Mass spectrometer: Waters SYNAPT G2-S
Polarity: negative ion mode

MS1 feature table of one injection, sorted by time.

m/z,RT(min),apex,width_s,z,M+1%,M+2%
164.925,0.57,5.8e2,16,-,-,-
145.013,0.85,9.9e2,17,-,-,-
127.050,0.90,1.6e3,20,-,-,-
337.073,0.90,7.2e2,33,-,-,-
124.039,0.90,6.2e2,32,-,-,-
289.063,0.99,1.6e3,15,-,-,-
199.939,0.99,1.3e3,17,-,-,-
270.825,0.99,7.4e2,20,-,-,-
130.050,1.04,1.5e3,28,-,-,-
354.927,1.04,1.1e3,15,-,-,-
293.029,1.04,1.0e3,15,-,-,-
173.055,1.04,9.8e2,20,-,-,-
236.967,1.04,9.7e2,28,-,-,-
212.999,1.04,9.6e2,20,-,-,-
543.985,1.04,8.4e2,20,-,-,-
289.932,1.04,3.8e2,24,-,-,-
307.947,1.10,1.2e3,28,-,-,-
458.973,1.18,1.2e3,20,-,-,-
436.991,1.18,1.2e3,20,-,-,-
308.077,1.24,1.4e3,20,-,-,-
396.047,1.24,7.3e2,32,-,-,-
107.050,1.24,2.7e2,25,-,-,-
187.023,1.32,1.3e3,41,-,-,-
199.020,1.32,1.1e3,13,-,-,-
280.991,1.32,1.1e3,21,-,-,-
211.999,1.32,3.7e2,52,-,-,-
199.071,1.38,7.6e2,32,-,-,-
215.051,1.46,8.3e2,32,-,-,-
365.063,1.46,8.2e2,33,-,-,-
346.048,1.46,8.0e2,20,-,-,-
152.070,1.46,7.4e2,28,-,-,-
298.064,1.46,7.0e2,23,-,-,-
203.053,1.46,3.3e2,28,-,-,-
338.044,1.46,3.2e2,15,-,-,-
122.060,1.51,1.0e3,23,-,-,-
116.927,1.51,7.1e2,45,-,-,-
145.929,1.51,3.9e2,28,-,-,-
184.058,1.57,1.5e3,24,-,-,-
231.096,1.57,9.7e2,25,-,-,-
172.990,1.57,4.6e2,40,-,-,-
342.078,1.57,3.6e2,33,-,-,-
171.065,1.65,1.4e3,29,-,-,-
386.101,1.79,1.5e3,25,-,-,-
152.033,1.85,1.3e3,29,-,-,-
433.125,1.85,9.2e2,24,-,-,-
229.069,1.93,1.5e3,32,-,-,-
349.107,1.93,1.2e3,41,-,-,-
330.057,1.93,9.9e2,41,-,-,-
241.069,1.99,1.3e3,53,-,-,-
445.123,1.99,1.2e3,37,-,-,-
157.013,1.99,9.7e2,79,-,-,-
457.124,2.05,1.5e3,44,-,-,-
455.109,2.05,1.5e3,49,-,-,-
319.044,2.05,1.4e3,29,-,-,-
169.049,2.05,1.3e3,42,-,-,-
467.109,2.13,1.3e3,49,-,-,-
447.177,2.13,1.2e3,54,-,-,-
370.108,2.13,9.1e2,24,-,-,-
341.140,2.13,7.5e2,24,-,-,-
443.146,2.19,8.6e2,37,-,-,-
300.997,2.27,1.5e3,37,-,-,-
287.145,2.27,1.5e3,32,-,-,-
407.089,2.27,1.3e3,45,-,-,-
221.042,2.27,1.1e3,42,-,-,-
423.085,2.27,1.0e3,37,-,-,-
355.043,2.33,1.5e3,20,-,-,-
320.111,2.33,1.3e3,24,-,-,-
397.069,2.33,1.2e3,49,-,-,-
479.108,2.41,1.3e3,29,-,-,-
313.032,2.41,1.3e3,25,-,-,-
410.102,2.41,1.2e3,37,-,-,-
273.039,2.41,9.4e2,25,-,-,-
301.033,2.47,1.6e3,34,-,-,-
213.074,2.47,1.5e3,46,-,-,-
453.129,2.47,1.5e3,58,-,-,-
449.097,2.47,1.4e3,29,-,-,-
303.049,2.47,1.2e3,34,-,-,-
235.058,2.47,1.1e3,41,-,-,-
396.090,2.47,8.8e2,20,-,-,-
485.153,2.47,7.0e2,24,-,-,-
451.114,2.53,1.5e3,42,-,-,-
197.080,2.53,1.4e3,46,-,-,-
454.127,2.53,1.2e3,37,-,-,-
427.150,2.53,1.1e3,17,-,-,-
417.168,2.61,1.6e3,46,-,-,-
285.129,2.61,1.4e3,21,-,-,-
253.068,2.61,1.2e3,45,-,-,-
455.146,2.61,1.2e3,45,-,-,-
245.135,2.61,1.1e3,29,-,-,-
363.062,2.61,9.8e2,29,-,-,-
467.145,2.61,7.1e2,20,-,-,-
463.112,2.61,6.3e2,65,-,-,-
465.187,2.67,1.4e3,42,-,-,-
429.167,2.67,1.3e3,41,-,-,-
205.048,2.67,1.3e3,34,-,-,-
223.094,2.67,1.1e3,20,-,-,-
183.101,2.67,1.1e3,17,-,-,-
447.214,2.75,1.3e3,33,-,-,-
307.134,2.75,1.1e3,25,-,-,-
157.013,2.75,8.2e2,28,-,-,-
465.129,2.75,7.5e2,70,-,-,-
269.007,2.81,5.7e2,54,-,-,-
405.041,2.95,1.2e3,28,-,-,-
153.054,3.01,1.0e3,20,-,-,-
257.099,3.01,5.9e2,35,-,-,-
405.073,3.09,1.2e3,21,-,-,-
235.058,3.09,1.0e3,33,-,-,-
327.011,3.09,8.2e2,20,-,-,-
355.096,3.09,7.3e2,61,-,-,-
449.135,3.09,6.6e2,25,-,-,-
505.125,3.09,6.2e2,13,-,-,-
230.010,3.09,5.9e2,28,-,-,-
473.190,3.09,4.3e2,37,-,-,-
273.167,3.09,4.2e2,21,-,-,-
247.058,3.09,4.0e2,28,-,-,-
461.097,3.15,1.2e3,17,-,-,-
431.088,3.15,1.1e3,37,-,-,-
373.091,3.15,1.1e3,20,-,-,-
362.154,3.15,8.3e2,17,-,-,-
315.048,3.15,6.8e2,41,-,-,-
315.176,3.15,6.3e2,24,-,-,-
295.113,3.15,6.1e2,70,-,-,-
205.047,3.23,1.5e3,17,-,-,-
443.146,3.23,8.5e2,41,-,-,-
467.144,3.23,7.7e2,28,-,-,-
491.144,3.23,7.4e2,25,-,-,-
181.085,3.23,6.2e2,20,-,-,-
353.079,3.23,6.0e2,28,-,-,-
246.035,3.23,5.6e2,37,-,-,-
275.088,3.23,4.2e2,25,-,-,-
398.105,3.28,1.4e3,25,-,-,-
249.073,3.28,1.3e3,25,-,-,-
399.141,3.28,9.1e2,20,-,-,-
346.126,3.28,8.3e2,33,-,-,-
417.073,3.28,7.6e2,50,-,-,-
309.128,3.28,7.5e2,24,-,-,-
455.140,3.28,5.9e2,33,-,-,-
437.136,3.28,4.1e2,78,-,-,-
355.043,3.36,1.5e3,12,-,-,-
541.253,3.36,1.5e3,28,-,-,-
291.082,3.36,1.0e3,15,-,-,-
435.120,3.36,8.6e2,41,-,-,-
251.087,3.36,7.4e2,65,-,-,-
162.021,3.36,6.6e2,20,-,-,-
325.033,3.36,6.5e2,61,-,-,-
223.059,3.36,5.6e2,28,-,-,-
261.073,3.36,4.8e2,28,-,-,-
267.082,3.36,4.6e2,32,-,-,-
215.126,3.36,4.3e2,48,-,-,-
521.190,3.42,1.6e3,15,-,-,-
185.116,3.42,1.5e3,20,-,-,-
429.204,3.42,1.0e3,33,-,-,-
151.075,3.42,6.9e2,37,-,-,-
493.123,3.42,6.1e2,50,-,-,-
189.053,3.42,4.9e2,52,-,-,-
229.105,3.48,7.6e2,69,-,-,-
269.135,3.56,1.4e3,28,-,-,-
247.025,3.56,8.7e2,37,-,-,-
425.171,3.56,6.1e2,23,-,-,-
235.056,3.56,3.2e2,28,-,-,-
385.142,3.62,1.5e3,40,-,-,-
271.151,3.62,8.1e2,23,-,-,-
339.012,3.62,7.3e2,25,-,-,-
419.141,3.62,4.4e2,28,-,-,-
307.114,3.62,4.3e2,41,-,-,-
102.956,3.62,2.5e2,32,-,-,-
455.180,3.70,1.5e3,17,-,-,-
387.100,3.70,1.2e3,17,-,-,-
217.047,3.70,1.0e3,45,-,-,-
233.079,3.70,6.9e2,61,-,-,-
377.081,3.70,4.1e2,28,-,-,-
513.160,3.70,3.4e2,25,-,-,-
487.111,3.70,3.4e2,45,-,-,-
389.079,3.76,1.6e3,17,-,-,-
301.032,3.76,1.3e3,17,-,-,-
297.094,3.76,9.3e2,41,-,-,-
235.094,3.76,7.9e2,28,-,-,-
483.139,3.76,4.0e2,44,-,-,-
321.092,3.76,3.9e2,20,-,-,-
435.124,3.76,3.6e2,33,-,-,-
413.100,3.76,2.1e2,41,-,-,-
229.142,3.83,1.4e3,12,-,-,-
467.108,3.83,1.2e3,15,-,-,-
222.971,3.83,8.4e2,12,-,-,-
452.152,3.83,5.0e2,28,-,-,-
415.155,3.83,4.1e2,45,-,-,-
549.108,3.89,1.3e3,12,-,-,-
419.088,3.89,1.2e3,15,-,-,-
213.111,3.89,8.9e2,28,-,-,-
441.166,3.89,8.1e2,25,-,-,-
497.098,3.89,5.9e2,33,-,-,-
461.194,3.89,3.4e2,20,-,-,-
249.113,3.89,3.3e2,40,-,-,-
291.119,3.89,2.5e2,32,-,-,-
186.928,3.89,2.4e2,48,-,-,-
449.138,3.89,2.3e2,15,-,-,-
495.100,3.95,8.4e2,20,-,-,-
261.003,3.95,7.8e2,33,-,-,-
475.113,3.95,5.8e2,28,-,-,-
181.085,3.95,5.4e2,45,-,-,-
